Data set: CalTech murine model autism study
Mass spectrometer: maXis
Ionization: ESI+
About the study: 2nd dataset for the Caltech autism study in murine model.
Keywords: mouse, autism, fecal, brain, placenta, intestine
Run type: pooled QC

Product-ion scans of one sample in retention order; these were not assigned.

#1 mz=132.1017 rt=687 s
86.095 40
91.010 18
97.009 41
98.005 20
100.014 33
106.014 47
109.018 39
110.017 38
111.021 34
112.018 38
115.960 31
120.026 71
120.999 9
121.025 39
121.964 26
132.100 100

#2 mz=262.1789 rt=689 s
94.062 10
137.958 9
147.033 5
148.089 6
152.104 6
189.077 6
205.108 7
219.126 6
220.140 10
233.105 4
235.891 6
238.002 8
239.983 6
245.148 4
247.030 9
262.177 100

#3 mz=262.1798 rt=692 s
127.076 11
148.959 8
149.098 8
173.087 9
184.972 11
205.107 9
205.126 11
220.168 11
238.851 8
255.900 8
262.177 100

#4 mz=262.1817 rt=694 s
100.039 8
123.053 6
138.104 8
149.074 7
158.068 5
165.092 5
179.903 8
220.869 5
230.889 7
238.002 6
243.887 5
256.889 9
262.180 100

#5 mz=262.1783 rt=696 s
123.086 6
133.971 4
137.084 5
161.087 4
162.045 7
164.113 6
189.096 7
192.997 3
203.073 6
233.877 3
238.877 4
245.154 7
262.181 100

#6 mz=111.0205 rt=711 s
78.998 6
88.005 19
96.906 8
97.010 100
98.008 33
100.013 9
102.960 9
105.998 9
106.015 50
108.894 6
109.020 38

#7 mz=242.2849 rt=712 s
109.098 100
151.984 43
203.000 73
210.886 97
224.094 87
226.098 80

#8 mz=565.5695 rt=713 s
87.035 4
261.142 4
281.295 25
282.281 90
283.275 7
284.296 5
299.309 8
309.329 21
310.310 100
311.311 11
327.336 19
389.343 5
475.283 6
519.054 5
562.416 4
565.565 64

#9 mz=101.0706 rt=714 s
88.506 3
98.005 14
101.070 100

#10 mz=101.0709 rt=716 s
98.010 3
101.070 100

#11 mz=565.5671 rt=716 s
281.294 20
282.280 75
283.282 15
284.292 5
299.305 25
309.324 11
310.308 100
311.312 14
327.333 17
565.570 86

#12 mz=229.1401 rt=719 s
82.943 4
119.976 6
141.990 12
148.082 7
163.966 19
165.967 5
186.981 9
200.119 7
204.990 10
211.126 22
229.142 100

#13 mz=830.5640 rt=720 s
86.095 13
133.103 8
146.982 17
184.073 100
277.963 12
284.000 12
305.944 11
305.983 24
306.979 8
339.289 11
477.317 10
647.502 17
648.523 16
649.500 8
651.518 12
771.505 36
772.503 16
773.508 13
826.573 8
828.456 30
828.962 7
830.571 77

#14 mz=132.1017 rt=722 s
82.052 18
86.097 48
88.005 19
92.949 17
97.010 50
100.014 13
101.885 18
106.013 49
106.128 9
107.010 23
109.023 46
110.014 37
111.020 100
112.016 19
115.963 17
121.966 83
132.100 64

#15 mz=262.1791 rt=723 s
115.964 5
145.062 7
161.099 4
162.907 6
178.094 4
188.068 6
189.089 6
194.006 4
210.879 5
233.902 4
237.996 4
239.967 3
260.320 5
262.177 100

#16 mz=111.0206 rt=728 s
79.001 11
88.006 27
97.011 100
98.010 9
100.013 8
100.942 7
106.014 68
107.009 13
107.995 8
109.019 33
109.076 7

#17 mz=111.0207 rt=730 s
87.987 14
88.002 20
89.000 12
97.010 100
98.009 18
100.008 27
105.916 14
106.015 98
109.018 53
111.020 12

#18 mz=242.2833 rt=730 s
145.987 6
157.068 6
184.077 8
184.207 9
196.965 9
223.091 8
242.283 100

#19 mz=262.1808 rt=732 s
89.061 6
139.111 3
155.835 8
159.080 6
161.095 13
173.092 5
238.882 6
251.909 4
262.182 100

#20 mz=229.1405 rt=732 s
119.976 17
124.072 9
142.996 10
147.093 9
163.964 8
181.974 6
186.982 7
188.142 9
193.126 8
204.975 8
211.124 10
213.114 8
229.141 100

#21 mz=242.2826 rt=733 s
83.085 9
99.112 11
130.066 9
133.968 5
242.282 100

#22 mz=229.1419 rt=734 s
124.088 8
130.095 4
134.958 11
145.952 13
148.090 12
156.991 6
163.967 33
173.101 12
174.012 5
182.974 9
189.109 8
195.012 8
202.989 9
205.992 9
211.126 30
229.139 100

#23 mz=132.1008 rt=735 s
79.997 17
86.095 44
87.998 20
97.010 68
98.007 16
100.010 16
106.014 36
107.010 14
107.926 13
109.019 33
111.020 66
115.962 26
116.973 11
120.024 56
121.021 20
121.969 27
132.102 100

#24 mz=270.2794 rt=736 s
99.081 12
131.021 16
132.994 21
135.092 13
172.094 11
175.092 8
186.144 11
188.033 6
196.096 13
214.173 12
226.256 14
229.242 16
235.885 11
270.281 100

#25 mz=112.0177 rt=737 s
78.998 20
88.005 81
89.005 18
95.933 20
97.010 100
98.007 68
100.015 8
101.012 16
104.059 20
106.013 73
107.013 35
108.921 7
109.020 31

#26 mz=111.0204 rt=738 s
88.004 65
88.976 17
91.010 24
97.010 100
100.010 27
106.016 91
109.016 45

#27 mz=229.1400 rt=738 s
80.949 7
108.863 5
109.056 6
119.974 9
127.102 7
129.064 7
142.989 5
145.948 8
148.082 7
150.116 9
163.963 7
168.141 7
181.981 7
186.977 14
188.983 9
211.129 21
213.106 7
229.140 100

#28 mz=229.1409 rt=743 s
118.968 17
119.976 8
143.062 9
145.953 16
146.959 6
148.087 26
155.105 10
157.984 8
163.958 7
181.975 8
186.981 17
211.125 16
229.138 100

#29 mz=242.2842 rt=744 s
114.957 7
133.976 8
159.008 7
182.150 6
186.076 9
194.972 8
199.055 5
199.229 12
201.919 7
202.995 4
238.877 7
242.285 100

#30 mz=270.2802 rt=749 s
101.069 9
158.136 5
171.046 8
187.009 7
189.109 6
247.972 8
270.281 100

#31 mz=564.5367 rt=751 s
250.251 12
262.253 78
263.255 19
280.263 19
310.311 10
528.518 11
546.526 100
547.529 34
548.528 11
561.320 6
561.356 5
562.322 4
562.349 4

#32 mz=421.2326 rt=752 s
99.117 5
101.077 6
136.995 5
139.077 4
142.168 4
146.982 9
149.020 4
151.095 5
177.107 4
190.897 5
203.042 4
205.076 4
221.066 5
322.137 5
331.658 5
371.205 7
380.133 5
391.738 4
397.116 5
419.198 5
419.229 4
421.236 100

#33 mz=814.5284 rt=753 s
86.095 11
146.981 31
164.007 17
184.074 51
185.082 21
549.482 15
571.473 28
572.484 17
586.519 15
627.523 13
673.517 27
674.513 15
695.469 16
754.537 77
755.540 22
756.549 11
756.585 11
771.505 21
810.597 16
811.607 22
812.492 63
814.531 100

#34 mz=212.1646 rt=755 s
130.085 100
131.094 18
131.924 14
153.136 9
169.938 7
170.181 9
171.197 11
184.068 8
189.012 9
195.120 9
212.162 90

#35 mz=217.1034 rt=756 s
110.072 7
133.923 6
134.927 5
135.926 8
151.939 24
157.100 7
158.078 5
169.953 5
174.951 11
176.949 5
194.959 4
217.106 100

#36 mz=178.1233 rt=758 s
80.946 6
91.055 11
119.050 16
135.912 4
135.933 8
149.053 6
178.124 100

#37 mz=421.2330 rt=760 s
80.950 6
115.963 5
137.133 7
146.977 6
149.028 5
149.090 5
153.020 4
159.018 5
167.107 7
178.980 6
208.950 6
217.024 8
222.959 8
242.181 6
251.048 11
321.143 16
354.115 5
378.960 6
379.310 5
419.258 12
419.287 18
421.235 100

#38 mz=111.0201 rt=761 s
75.903 22
87.003 22
88.004 21
89.002 24
97.009 100
98.005 22
100.011 18
106.015 18
109.020 38

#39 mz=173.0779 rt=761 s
133.931 6
173.078 100

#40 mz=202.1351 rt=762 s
98.058 14
114.957 14
120.056 100
120.119 6
122.051 12
133.969 13
135.991 14
142.087 12
149.085 12
161.950 11
162.113 9
178.958 7
179.974 6
196.958 13
197.987 8
202.137 43

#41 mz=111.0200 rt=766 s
78.998 13
88.003 25
89.001 8
97.008 54
100.015 20
106.014 100
109.020 32
111.022 22

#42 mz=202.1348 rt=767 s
80.950 9
87.032 10
120.057 23
125.080 8
132.964 6
133.975 10
135.990 12
145.983 6
149.107 6
161.970 8
163.089 9
174.997 7
179.976 25
180.952 4
182.960 5
195.989 9
197.952 6
197.988 5
198.958 6
200.239 9
202.134 100

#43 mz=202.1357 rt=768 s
116.968 12
120.060 49
133.973 7
138.054 9
159.931 4
160.061 8
161.973 8
177.977 5
178.953 10
179.983 15
187.073 6
197.990 16
200.237 10
202.135 100

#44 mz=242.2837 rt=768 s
161.966 9
164.931 7
165.089 8
175.951 6
187.221 6
197.989 9
198.227 10
201.002 6
230.873 5
233.898 6
242.282 100

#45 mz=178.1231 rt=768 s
91.053 6
98.058 6
119.048 8
149.105 6
153.938 7
161.968 7
172.943 5
174.796 10
178.121 100

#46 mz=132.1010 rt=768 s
86.097 58
88.007 59
90.981 31
99.869 14
106.017 26
107.012 45
109.020 26
111.020 64
112.017 39
115.964 30
117.958 59
121.964 56
130.026 35
132.101 100

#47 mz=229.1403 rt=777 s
82.063 9
114.092 8
118.963 9
119.976 9
120.972 8
131.058 6
146.954 6
148.090 6
163.964 17
165.963 6
168.072 5
170.065 7
174.022 8
184.165 6
184.889 6
186.971 8
187.969 6
211.010 7
211.128 20
211.897 7
229.141 100

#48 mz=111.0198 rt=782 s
88.009 23
92.902 10
96.995 18
97.011 100
106.015 51
109.021 17
111.020 16

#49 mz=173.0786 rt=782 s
87.040 8
90.900 9
127.075 8
132.989 8
133.925 8
148.978 3
149.924 5
155.063 12
173.080 100

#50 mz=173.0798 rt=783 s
132.041 5
133.928 8
135.923 8
153.938 5
173.079 100

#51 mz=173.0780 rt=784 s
111.925 4
131.930 5
154.934 3
173.081 100

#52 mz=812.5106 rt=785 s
146.981 10
167.978 7
184.074 23
185.989 4
313.272 4
329.237 3
463.221 7
528.246 6
571.462 4
572.484 4
624.504 9
695.461 7
697.482 3
754.539 10
755.550 11
769.482 4
808.583 10
809.138 4
809.583 16
810.523 3
810.593 6
812.513 100

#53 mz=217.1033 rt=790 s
80.950 6
115.966 4
133.931 13
151.939 5
171.922 5
171.951 5
174.936 5
176.119 5
176.951 11
184.097 4
192.959 5
194.958 3
198.101 4
217.106 100

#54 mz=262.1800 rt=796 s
80.950 5
90.975 6
147.085 4
163.097 7
172.091 4
175.035 3
176.008 5
189.101 5
203.064 4
208.108 4
219.031 5
220.870 5
228.824 3
233.900 2
246.160 6
254.850 4
258.880 5
262.181 100

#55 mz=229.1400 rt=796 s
80.947 7
118.963 5
119.975 23
121.976 11
134.070 6
144.987 4
145.953 6
149.082 5
163.966 14
167.069 5
170.110 4
181.976 4
184.887 5
186.976 2
189.091 7
204.970 7
204.986 6
211.124 3
212.112 6
212.814 4
229.139 100

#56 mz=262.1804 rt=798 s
121.063 4
128.960 5
135.076 6
161.092 9
170.992 3
180.873 8
187.914 10
189.089 7
194.009 4
199.149 9
204.096 4
216.132 9
217.151 4
239.876 6
260.167 6
262.176 100

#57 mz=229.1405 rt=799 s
107.970 6
119.972 26
129.973 4
130.086 6
144.103 5
145.953 12
157.884 4
161.002 8
163.935 6
163.966 16
167.059 6
181.978 10
185.997 4
186.882 5
186.979 6
188.101 7
188.980 12
204.993 7
211.126 16
212.130 6
213.110 7
229.138 100

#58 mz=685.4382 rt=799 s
101.071 2
138.104 2
155.019 2
183.061 2
198.079 2
351.177 2
363.247 2
439.226 2
440.220 2
496.287 2
497.281 3
531.175 3
552.315 2
577.947 3
646.969 2
647.368 2
649.436 2
665.459 4
675.134 2
682.946 2
683.428 4
685.433 100

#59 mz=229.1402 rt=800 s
119.975 33
124.076 4
144.987 8
148.091 7
149.086 7
153.144 5
163.964 8
164.958 5
171.061 7
172.084 9
181.975 4
186.983 11
188.963 11
193.122 7
210.092 6
211.126 23
212.136 6
229.141 100

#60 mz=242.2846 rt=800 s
81.064 4
82.945 5
142.083 3
151.983 11
165.042 6
199.222 4
227.205 5
242.286 100
